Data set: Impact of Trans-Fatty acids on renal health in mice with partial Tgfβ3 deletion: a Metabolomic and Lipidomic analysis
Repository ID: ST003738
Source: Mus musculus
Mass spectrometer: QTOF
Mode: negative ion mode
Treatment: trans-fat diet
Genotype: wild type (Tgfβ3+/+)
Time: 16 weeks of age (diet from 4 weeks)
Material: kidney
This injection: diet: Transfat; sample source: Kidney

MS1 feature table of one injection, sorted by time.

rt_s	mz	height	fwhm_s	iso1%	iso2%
1255	656.033	1.1e3	231	-	-
1255	330.891	1.0e3	5	-	-
1255	384.861	9.5e2	9	-	-
1255	132.940	9.4e2	8	-	-
1256	1201.186	1.5e3	168	-	-
1256	128.932	1.2e3	56	-	-
1256	236.949	1.2e3	16	-	-
1256	589.762	9.4e2	12	-	-
1257	151.891	1.1e3	7	-	-
1257	1192.157	1.1e3	123	-	-
1258	191.951	3.3e3	623	-	-
1260	236.946	1.3e3	33	-	-
1260	70.999	1.1e3	34	-	-
1260	84.939	1.1e3	20	-	-
1260	393.172	1.1e3	46	-	-
1260	368.006	1.0e3	6	-	-
1260	484.830	1.0e3	16	-	-
1260	236.928	9.6e2	20	-	-
1261	143.941	1.1e3	7	-	-
1261	149.907	1.0e3	26	-	-
1261	556.814	1.0e3	25	-	-
1261	676.791	9.5e2	27	-	-
1261	196.920	9.5e2	18	-	-
1262	306.913	1.2e3	38	-	-
1262	262.911	9.6e2	14	-	-
1262	289.906	9.5e2	58	-	-
1263	1172.206	1.3e3	147	-	-
1263	482.815	1.2e3	74	-	-
1263	451.969	1.2e3	257	-	-
1264	1202.185	1.2e3	139	57	-
1267	336.859	2.2e3	21	-	-
1267	1186.190	1.8e3	173	-	-
1267	188.947	1.7e3	33	-	-
1268	804.069	1.5e3	282	-	-
1268	666.064	1.4e3	470	-	-
1268	303.882	1.0e3	38	-	-
1269	219.951	1.2e3	10	-	-
1269	139.891	1.0e3	95	-	-
1272	174.908	1.0e3	15	-	-
1272	476.829	9.7e2	52	-	-
1272	307.969	9.5e2	10	-	-
1273	94.995	1.2e3	6	-	-
1274	367.903	1.1e3	52	-	-
1274	258.982	1.0e3	26	-	-
1275	1260.208	1.5e3	152	-	-
1275	236.949	1.5e3	15	-	-
1275	1262.191	1.3e3	143	-	-
1275	144.869	1.0e3	32	-	-
1276	291.885	1.2e3	39	-	-
1276	1245.230	1.1e3	81	-	-
1277	1258.211	1.4e3	145	-	-
1277	151.894	9.9e2	30	-	-
1278	180.914	2.1e3	22	-	-
1278	542.821	9.5e2	8	-	-
1279	147.965	3.1e3	352	-	-
1279	1248.185	1.5e3	146	102	-
1280	272.866	1.2e3	34	-	-
1280	741.082	1.0e3	33	-	-
1280	365.890	9.4e2	14	-	-
1281	152.898	1.6e3	45	-	-
1281	188.933	1.6e3	21	-	-
1281	356.030	1.1e3	6	-	-
1281	552.797	1.1e3	8	-	-
1281	732.048	9.9e2	30	-	-
1281	525.772	9.8e2	25	-	-
1281	889.118	9.4e2	23	-	-
1283	117.936	1.4e3	354	-	-
1283	267.935	1.0e3	32	-	-
1283	592.050	9.6e2	53	-	-
1284	768.710	1.2e3	18	-	-
1284	236.949	1.1e3	7	-	-
1284	221.026	9.3e2	5	-	-
1285	671.029	9.8e2	40	-	-
1286	266.151	1.0e3	16	-	-
1288	295.992	2.1e3	370	-	-
1288	462.878	1.4e3	63	-	-
1288	278.908	9.7e2	6	-	-
1289	166.923	1.1e3	7	-	-
1289	1265.179	1.1e3	76	-	-
1289	68.996	1.1e3	68	-	-
1289	363.928	1.0e3	21	-	-
1289	204.890	9.4e2	25	-	-
1290	344.861	1.0e3	57	-	-
1290	144.923	1.0e3	27	-	-
1290	340.204	9.9e2	21	-	-
1291	342.847	1.3e3	78	-	-
1291	330.896	1.2e3	35	-	-
1291	426.891	1.2e3	296	-	-
1291	250.983	1.2e3	34	-	-
1291	150.914	9.5e2	12	-	-
1292	252.996	9.4e2	33	-	-
1293	188.947	1.7e3	11	-	-
1293	236.946	1.3e3	11	-	-
1293	260.863	9.7e2	5	-	-
1294	336.859	2.2e3	7	-	-
1294	94.995	1.1e3	32	-	-
1294	272.865	9.7e2	6	-	-
1295	57.962	1.3e3	67	-	-
1295	131.996	9.7e2	16	-	-
1296	255.940	1.3e3	87	-	-
1296	1045.935	1.0e3	56	-	-
1297	174.908	1.4e3	26	-	-
1297	398.882	1.0e3	22	-	-
1298	240.061	9.8e2	11	-	-
1298	742.072	9.4e2	12	-	-
1299	1252.175	1.2e3	97	-	-
1299	1261.207	1.1e3	100	-	-
1299	404.860	1.1e3	25	-	-
1299	162.933	1.1e3	65	-	-
1299	141.888	9.6e2	7	-	-
1300	276.899	1.3e3	13	-	-
1300	236.949	1.2e3	8	-	-
1303	150.962	1.4e3	311	-	-
1303	1036.155	1.0e3	20	-	-
1303	281.950	1.0e3	14	-	-
1304	98.939	1.6e3	555	-	-
1304	392.883	9.7e2	17	-	-
1305	350.861	1.9e3	200	-	-
1305	393.171	1.1e3	28	-	-
1306	1275.206	1.2e3	156	-	-
1306	416.850	1.1e3	17	-	-
1306	224.965	1.0e3	22	-	-
1307	1273.209	1.6e3	154	-	-
1307	1264.180	1.5e3	148	-	-
1307	70.999	1.1e3	29	-	-
1308	171.875	1.6e3	682	-	-
1308	1263.186	1.1e3	128	-	-
1308	151.895	1.1e3	38	-	-
1308	418.848	1.1e3	23	-	-
1308	178.953	9.7e2	8	-	-
1308	290.933	9.4e2	7	-	-
1309	216.871	1.2e3	27	-	-
1310	829.095	1.2e3	53	-	-
1310	1244.229	9.9e2	69	-	-
1311	458.861	1.1e3	7	-	-
1312	129.976	1.6e3	223	-	-
1312	239.904	1.1e3	13	-	-
1313	1246.223	1.0e3	83	-	-
1313	131.996	9.9e2	9	-	-
1314	466.832	1.1e3	17	-	-
1314	476.828	9.9e2	23	-	-
1315	1259.212	1.5e3	140	-	-
1315	390.876	1.2e3	18	-	-
1315	592.049	1.1e3	28	-	-
1315	166.923	1.1e3	10	-	-
1315	512.973	9.8e2	12	-	-
1316	336.861	3.0e3	16	-	-
1316	116.986	1.2e3	19	-	-
1316	384.862	1.2e3	86	-	-
1316	647.793	1.0e3	11	-	-
1317	293.878	9.5e2	22	-	-
1317	377.949	9.5e2	12	-	-
1317	732.048	9.3e2	27	-	-
1318	365.889	1.0e3	39	-	-
1318	726.098	9.7e2	59	-	-
1319	740.081	1.5e3	375	-	-
1319	144.869	9.7e2	49	-	-
1320	1272.208	1.5e3	150	-	-
1320	291.884	1.3e3	64	-	-
1320	123.878	1.2e3	57	-	-
1320	157.931	1.2e3	94	-	-
1320	225.916	1.2e3	30	-	-
1320	262.910	1.1e3	10	-	-
1320	337.872	1.0e3	31	-	-
1320	362.943	9.9e2	12	-	-
1321	375.843	3.0e3	712	-	-
1321	180.916	1.7e3	10	-	-
1321	620.778	1.4e3	209	-	-
1321	480.815	1.3e3	136	-	-
1322	1274.207	1.7e3	153	-	-
1322	589.762	1.1e3	68	-	-
1323	152.899	1.6e3	118	-	-
1324	304.983	1.0e3	12	-	-
1325	174.908	1.0e3	12	-	-
1325	200.986	1.0e3	21	-	-
1325	344.862	1.0e3	15	-	-
1325	484.827	9.7e2	23	-	-
1325	305.915	9.5e2	17	-	-
1325	224.907	9.4e2	9	-	-
1325	221.025	9.3e2	28	-	-
1326	1026.125	1.0e3	32	-	-
1327	296.991	1.6e3	310	-	-
1327	367.902	1.1e3	57	-	-
1327	462.978	9.6e2	17	-	-
1328	523.989	1.2e3	39	-	-
1328	236.949	1.1e3	11	-	-
1328	1036.154	1.1e3	30	-	-
1330	416.848	1.0e3	28	-	-
1330	257.922	1.0e3	12	-	-
1330	243.890	1.0e3	27	-	-
1331	552.797	1.1e3	29	-	-
1331	576.972	9.7e2	8	-	-
1332	200.940	1.1e3	16	-	-
1332	166.923	1.0e3	10	-	-
1332	1028.123	1.0e3	24	-	-
1333	413.001	1.5e3	59	-	-
1333	455.792	1.5e3	662	-	-
1333	173.909	1.1e3	13	-	-
1333	281.952	9.7e2	17	-	-
1334	404.854	1.3e3	29	-	-
